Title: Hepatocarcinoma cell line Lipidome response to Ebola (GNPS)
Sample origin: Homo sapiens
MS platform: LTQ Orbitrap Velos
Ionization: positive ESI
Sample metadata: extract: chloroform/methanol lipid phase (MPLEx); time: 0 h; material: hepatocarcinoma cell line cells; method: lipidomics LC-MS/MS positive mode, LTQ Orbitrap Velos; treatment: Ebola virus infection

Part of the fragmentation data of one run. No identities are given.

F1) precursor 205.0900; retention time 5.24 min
83.0977 2
111.0790 4
121.1458 12
123.1312 6
133.0804 4
135.1529 25
145.1368 7
147.1397 27
149.1326 85
159.1941 31
163.2104 24
163.9395 5
169.2124 3
177.1886 48
187.1135 100

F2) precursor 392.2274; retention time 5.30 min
97.0983 24
99.0655 23
113.1325 28
115.1529 11
125.0724 9
127.0556 9
149.0901 15
157.0655 24
262.2242 10
280.3372 8
325.2750 10
329.2605 10
332.3252 10
356.2654 13
357.2672 26
373.4069 33
374.3299 100
375.2178 65

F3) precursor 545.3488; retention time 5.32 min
236.2078 16
267.1729 29
340.3288 18
355.3101 37
413.2191 29
415.2723 24
441.2328 21
450.4065 17
457.2629 17
461.5294 20
483.4298 18
485.4791 29
501.5163 19
509.6709 17
510.4214 26
526.4807 30
527.4380 100
528.2713 61

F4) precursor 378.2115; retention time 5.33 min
97.1305 50
99.0577 62
113.0497 34
115.1126 44
121.1210 11
141.0814 21
142.0662 13
157.0856 42
159.1974 14
171.1797 10
248.1719 43
318.3060 13
327.2878 9
342.3879 20
343.2366 21
359.2830 36
360.3024 100
361.3148 56

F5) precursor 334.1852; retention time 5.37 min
97.1087 39
99.0635 24
101.1004 25
109.0824 14
111.1152 15
113.0719 24
115.0936 20
125.1428 11
149.0536 22
157.1623 15
167.1756 22
169.0768 24
171.1109 26
204.1239 12
238.2968 10
299.2409 23
316.3029 100
317.2629 70

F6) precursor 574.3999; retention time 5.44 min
123.1036 6
137.1480 6
141.1870 4
383.3129 5
401.2914 4
443.2283 5
444.2689 7
469.3654 4
479.4256 4
497.4646 5
513.4578 7
516.3506 5
523.5012 4
538.4283 4
539.3800 35
555.4457 13
556.4468 100
557.3902 63

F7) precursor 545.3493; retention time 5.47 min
211.1450 30
249.1970 36
267.2432 42
280.2731 31
304.2771 35
333.3307 35
371.2357 32
375.3163 47
384.9922 26
403.3613 48
415.3831 59
431.4398 70
468.9082 62
486.5875 38
498.4179 50
509.5216 84
527.3945 48
528.3640 100

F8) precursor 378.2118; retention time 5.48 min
97.0483 60
99.0858 71
101.1255 40
109.1477 21
113.1116 44
115.0296 56
139.0520 17
141.1493 25
142.1585 18
157.1216 54
231.2171 32
248.1245 34
311.3685 20
318.2589 17
322.1855 22
359.3629 42
360.3776 100
361.2953 55

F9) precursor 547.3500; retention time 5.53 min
112.1009 20
123.0408 19
133.0876 20
146.0354 18
162.8238 18
291.7159 21
345.3081 17
358.9790 17
380.0390 22
388.0626 20
435.7881 22
464.7633 17
479.6510 18
547.3580 100

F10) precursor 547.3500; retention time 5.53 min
357.2900 6
361.3264 6
362.3015 7
373.2410 6
417.3380 15
433.3103 8
447.2767 7
459.2580 12
485.5237 9
487.3964 25
489.3978 18
501.5423 8
503.4749 8
511.4289 13
512.4403 6
528.6541 23
529.4556 100
530.4119 45

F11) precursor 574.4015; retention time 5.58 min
123.1302 9
253.2566 8
255.1903 16
370.2332 7
401.3459 13
439.5023 7
444.4248 11
479.0814 8
497.3212 17
499.4473 9
511.1613 13
513.5463 9
514.4785 7
538.4062 10
539.3300 69
555.5845 38
556.4745 100
557.4542 90

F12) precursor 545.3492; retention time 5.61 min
182.1012 13
270.3319 20
278.2290 13
285.2898 19
347.1216 20
357.2913 13
359.2863 25
368.4514 25
386.3164 17
468.4074 13
471.4124 11
491.1987 11
499.4477 12
500.5645 18
509.3649 28
526.8726 28
527.5353 100
528.3759 64

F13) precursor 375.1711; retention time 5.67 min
263.0470 60
319.1096 100
375.1725 47

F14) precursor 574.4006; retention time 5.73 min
181.0273 8
239.1269 8
255.2111 10
295.2680 15
367.2084 8
439.3881 8
442.3034 9
443.3261 9
444.3229 9
487.2667 14
497.2944 11
513.4924 9
521.3177 11
538.7420 20
539.5486 55
555.4072 24
556.4293 100
557.3780 95

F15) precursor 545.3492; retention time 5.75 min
193.1388 10
259.1434 10
271.2601 8
313.1336 8
321.3386 15
387.3553 9
410.3210 11
440.8972 14
457.2571 14
458.7837 12
484.9521 10
486.5278 15
497.6023 8
499.6024 11
519.4403 16
526.4703 28
527.5865 100
528.4631 17

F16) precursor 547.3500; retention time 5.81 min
101.0473 27
112.9777 27
174.0432 25
182.0640 29
258.1048 30
375.1399 22
383.1069 25
387.3341 24
538.8918 24
547.3487 100

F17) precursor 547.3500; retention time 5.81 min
123.0774 6
329.2285 6
377.2973 6
417.3014 19
431.4363 7
433.3772 7
459.3176 10
485.3524 10
487.3752 23
489.3431 8
501.4280 6
503.3605 7
511.4627 13
512.3587 12
528.3454 13
529.4156 100
530.4791 52
538.2100 7

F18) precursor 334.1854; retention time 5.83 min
97.0803 28
111.1277 17
113.0988 27
125.0501 9
141.1658 7
149.0695 28
155.1532 10
167.1687 11
169.1854 29
171.1707 19
197.1868 7
222.2295 7
274.3096 14
292.2499 7
298.3164 15
299.1918 17
316.1667 74
317.1496 100

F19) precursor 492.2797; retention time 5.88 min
109.1193 10
111.1073 13
113.0456 14
123.0202 23
157.1164 19
184.0636 13
248.1608 11
362.3097 39
429.4531 16
431.4071 11
432.4110 27
433.3951 10
446.3454 11
456.4211 10
457.2259 16
473.3895 58
474.3354 100
475.2719 62

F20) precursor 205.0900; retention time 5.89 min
121.1154 3
145.1868 13
149.0795 100
159.1864 17
163.1706 38
163.9566 2

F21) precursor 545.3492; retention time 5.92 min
171.0467 26
181.1897 20
207.0799 20
257.0768 20
269.2786 27
283.2854 50
328.3654 27
331.0457 27
343.2558 28
381.4473 18
386.1437 25
419.4201 23
468.4609 23
471.2598 20
501.6738 18
509.5054 30
527.5619 100
528.5322 50

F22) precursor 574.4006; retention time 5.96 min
123.1147 10
195.0736 10
209.0262 9
355.3082 10
427.1416 10
444.2664 12
479.0705 10
485.5221 8
497.2918 12
499.3447 13
514.5343 9
515.5608 10
516.4642 14
538.6547 18
539.4484 53
555.5031 30
556.5040 58
557.4117 100

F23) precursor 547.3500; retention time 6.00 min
319.2950 8
343.3484 6
359.2721 6
374.0994 8
417.1348 23
433.3024 7
443.3536 9
447.5273 10
475.3160 8
487.4053 33
488.3273 8
501.5255 8
503.4277 7
528.6022 12
529.4071 100
530.4350 30
538.3015 14
538.9695 9

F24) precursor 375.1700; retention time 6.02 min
263.0470 27
319.1095 97
375.1723 100

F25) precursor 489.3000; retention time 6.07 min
113.0595 6
174.9285 5
189.9389 4
321.1174 10
375.1720 7
376.1758 59
377.1783 100
380.9620 6
389.3908 5
432.2332 9
433.2405 31
485.5862 5

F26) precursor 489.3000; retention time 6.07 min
375.2339 3
376.2532 10
377.2111 16
431.3939 6
432.3380 37
433.2891 100
471.4314 5

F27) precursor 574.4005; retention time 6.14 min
169.1509 15
195.1794 12
232.1824 21
239.0860 12
317.7885 13
343.3450 13
397.2236 12
431.3268 13
436.9948 19
441.4793 15
487.3798 58
488.3303 25
516.2426 10
539.3289 95
555.6288 19
556.5458 58
557.4644 100
565.9835 10

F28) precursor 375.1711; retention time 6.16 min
263.0470 46
319.1096 100
375.1725 59

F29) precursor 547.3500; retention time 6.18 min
329.2325 13
341.3815 9
359.1939 12
373.4238 6
387.4115 8
417.2971 8
431.3053 11
433.3632 7
443.3742 8
473.3437 16
475.3926 8
485.3699 13
487.3020 49
488.2560 37
489.3406 11
501.5351 6
529.3201 100
530.4227 45

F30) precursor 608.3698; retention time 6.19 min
248.2964 13
420.7956 13
435.0075 10
436.4402 10
478.3951 14
503.4152 8
533.4637 10
545.4211 10
547.6403 14
549.0249 14
550.2651 20
552.3000 9
571.2924 10
572.5776 17
573.5024 11
589.4996 43
590.5986 61
591.4268 100

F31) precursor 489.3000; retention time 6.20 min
98.8948 4
263.0268 5
274.3340 4
311.7715 4
320.1153 10
321.1135 7
324.6927 4
328.9613 5
375.1727 9
376.1750 57
377.1780 100
396.1675 4
412.7189 5
417.9803 4
431.2213 5
432.2373 10
433.2408 35

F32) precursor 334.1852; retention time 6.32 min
99.1251 18
101.0446 26
115.1488 32
123.1345 16
139.1372 11
149.1568 14
157.1226 17
167.1521 15
169.1112 44
171.0555 44
204.2215 11
206.2078 10
274.3318 25
298.3664 10
299.2544 18
306.3026 9
316.1772 79
317.1732 100

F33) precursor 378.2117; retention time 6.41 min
99.1131 55
101.1119 32
109.1468 16
111.0701 17
113.1093 26
115.0372 52
123.1097 33
141.1494 24
153.1242 13
157.1277 30
171.2063 13
231.2003 13
248.2460 41
289.2703 17
290.2666 20
295.2444 11
360.3505 100
361.2882 53

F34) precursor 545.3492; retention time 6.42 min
266.9669 9
359.3212 9
371.1489 8
373.0450 8
411.1396 9
413.3346 7
457.3328 18
469.2962 8
471.3080 10
485.3654 32
487.4481 13
489.3666 8
501.5461 7
509.3535 19
510.3862 16
526.6714 15
527.5015 90
528.4424 100

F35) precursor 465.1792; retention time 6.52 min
331.1386 5
377.1110 5
387.1871 65
409.1162 19
433.1487 100
433.7625 3
447.3842 6

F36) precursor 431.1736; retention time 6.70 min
159.0849 7
213.1709 3
215.1506 16
223.0075 5
241.2387 12
243.1228 8
271.2161 38
279.0858 22
319.0455 19
335.1688 96
335.8633 3
353.1935 8
375.1089 100
375.7418 2
413.2913 10
414.2417 3

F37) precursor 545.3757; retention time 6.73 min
184.0826 5
485.3862 27
526.5649 4
527.6503 19
528.4184 100
529.0347 3

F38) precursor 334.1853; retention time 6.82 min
119.0855 100
120.0888 67
121.0922 2
212.2373 26
213.2407 41
214.2431 2

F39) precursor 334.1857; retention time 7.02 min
99.1270 13
109.1279 21
115.0807 7
119.1196 34
123.1653 19
131.1626 10
137.1523 22
149.1840 22
157.1909 28
167.1970 13
169.1648 35
171.1839 38
191.1968 8
214.2620 10
247.1852 10
299.2969 7
316.2176 100
317.2267 87

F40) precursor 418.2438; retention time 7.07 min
123.1293 10
151.2004 5
291.3113 5
293.2907 5
305.2407 8
319.3799 6
331.3876 22
359.3336 13
361.3311 12
363.2186 96
373.2535 10
375.2434 5
383.3848 12
384.3126 6
391.3377 5
400.4877 12
401.3568 100
402.2567 23

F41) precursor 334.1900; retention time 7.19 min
119.0856 100
120.0889 60
212.2376 19
213.2409 31
214.2533 3
215.2567 5

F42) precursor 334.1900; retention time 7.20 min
91.1169 3
119.0715 96
120.0620 59
121.1279 3
212.2492 64
213.2526 100
214.2397 24
215.2617 30
316.2545 3

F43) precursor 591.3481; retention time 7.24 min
291.3368 4
403.2508 5
419.3005 4
461.3739 11
475.5075 4
489.5120 5
503.4596 10
517.2680 4
528.5575 4
529.5682 7
531.3354 21
533.4598 14
545.5911 5
547.5070 4
555.3123 10
572.6379 16
573.4979 100
574.4843 42

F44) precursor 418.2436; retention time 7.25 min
123.1195 9
163.1235 4
191.1656 5
265.1981 5
275.0803 4
307.3641 4
331.3489 19
357.4330 4
359.3410 11
361.3014 12
363.1756 58
373.3030 11
375.2882 8
377.2577 4
383.4387 7
400.4874 12
401.3134 100
402.3078 12

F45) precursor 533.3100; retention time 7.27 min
343.2333 5
375.2531 6
377.3536 5
403.3427 15
433.2618 6
445.2961 13
459.2900 8
469.2424 6
471.4783 10
473.2161 38
475.3984 9
487.3830 11
489.4491 7
497.3037 13
514.5406 16
515.4376 100
516.3283 24
524.8771 15

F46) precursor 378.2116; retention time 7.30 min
97.1217 34
99.0683 66
101.0473 26
111.0268 32
113.1426 41
115.1122 38
123.1471 33
141.1792 23
142.1309 13
153.1107 14
157.1649 27
159.1875 11
248.1863 17
289.2936 20
343.2534 24
359.4105 39
360.3586 100
361.2659 41

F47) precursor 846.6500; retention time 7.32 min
173.1168 10
231.1155 28
233.1031 9
289.1226 12
291.1589 7
347.2568 10
349.3055 5
405.1937 7
407.2207 5
425.3591 3
463.2944 3
465.3434 4
483.3939 3
523.4142 3
541.4286 4
657.4173 3
827.9681 3
829.5625 100

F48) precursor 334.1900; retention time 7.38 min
97.0642 2
99.0437 3
115.0753 3
119.0854 100
120.0887 71
121.0923 3
212.2367 18
213.2409 29
214.2565 2
215.2569 4
264.1237 9
274.1821 2
316.1915 3

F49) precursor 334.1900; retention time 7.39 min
97.1086 14
99.0712 15
101.1025 25
113.1215 22
115.0878 16
120.0860 45
125.1382 14
131.1284 13
167.1556 15
169.2066 15
171.2100 17
212.2168 40
214.2384 35
264.1255 19
274.2059 17
299.1912 16
316.3149 100
317.1484 68

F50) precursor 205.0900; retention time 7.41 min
56.9044 3
95.1316 4
145.0428 10
146.9352 5
148.9989 100
175.1113 3
177.1038 27
187.2350 42

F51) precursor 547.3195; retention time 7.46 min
184.0559 69
185.0891 5
403.4140 3
417.3022 8
447.3450 4
459.4193 6
485.5440 4
487.2928 7
489.3883 7
490.3264 6
491.3279 3
501.4733 5
503.3238 6
511.5512 6
512.3883 3
528.3949 57
529.4059 100
530.3828 31

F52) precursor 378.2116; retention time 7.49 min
99.0109 50
101.0528 21
111.1257 25
113.1183 28
115.1532 28
117.1103 12
123.0665 19
142.1755 16
157.1043 27
195.1625 11
231.2254 14
248.2414 25
318.2027 32
322.1651 18
343.2933 9
359.3535 50
360.4174 100
361.3088 44

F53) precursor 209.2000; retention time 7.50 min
109.1351 2
113.1453 3
121.1024 2
123.0933 2
135.1357 6
139.0988 2
149.0825 100
151.0233 5
152.1664 3
163.2090 9
167.0149 57
181.2138 3
191.0442 97

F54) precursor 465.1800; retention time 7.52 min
213.0302 16
259.0427 64
293.1476 5
331.2325 5
335.2008 8
351.1697 6
365.2275 5
377.3404 12
387.1771 46
405.3397 22
407.3310 6
409.1183 83
419.4213 12
429.3545 16
433.1565 75
446.4064 25
447.3714 100
448.3752 5

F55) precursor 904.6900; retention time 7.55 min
173.1071 6
231.1063 32
233.1180 14
289.2426 14
291.2479 9
347.2869 12
349.1754 6
405.1887 7
407.4012 5
425.2186 5
465.2463 4
483.4832 4
541.4677 4
581.4794 4
599.4083 4
657.6202 4
886.2455 4
887.6387 100

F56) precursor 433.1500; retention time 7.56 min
117.0100 12
147.0207 8
165.0312 2
244.9976 4
321.0288 36
347.0809 4
377.0915 100
433.1538 32

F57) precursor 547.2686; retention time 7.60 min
184.1846 7
363.2063 5
417.1412 14
433.2047 11
453.2892 7
459.5047 11
469.2445 5
485.2894 8
487.3464 14
488.2419 6
489.4176 8
490.4606 5
501.4621 8
511.5398 5
528.6132 27
529.4514 100
530.3984 44
538.9375 10

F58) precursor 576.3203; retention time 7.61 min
195.1322 16
311.2231 14
313.2188 18
403.2769 22
413.2795 13
433.2547 71
445.3635 14
446.3514 13
487.4399 19
515.4521 24
516.5012 26
517.3538 25
518.3600 44
539.7549 15
541.3673 41
557.5069 88
558.4294 68
559.3679 100

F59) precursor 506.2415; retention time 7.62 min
123.1644 12
125.1460 7
157.0616 12
376.2229 9
405.4923 8
417.4417 9
429.2774 8
433.1602 10
443.3272 16
444.6718 10
445.5241 12
446.3943 26
459.6888 9
469.3918 7
471.3034 19
487.4469 73
488.4545 74
489.3105 100

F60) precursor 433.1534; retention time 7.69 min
215.1218 8
223.0183 7
245.0025 6
271.2155 6
279.0973 23
321.0470 22
335.1754 58
377.1036 100
415.2812 6
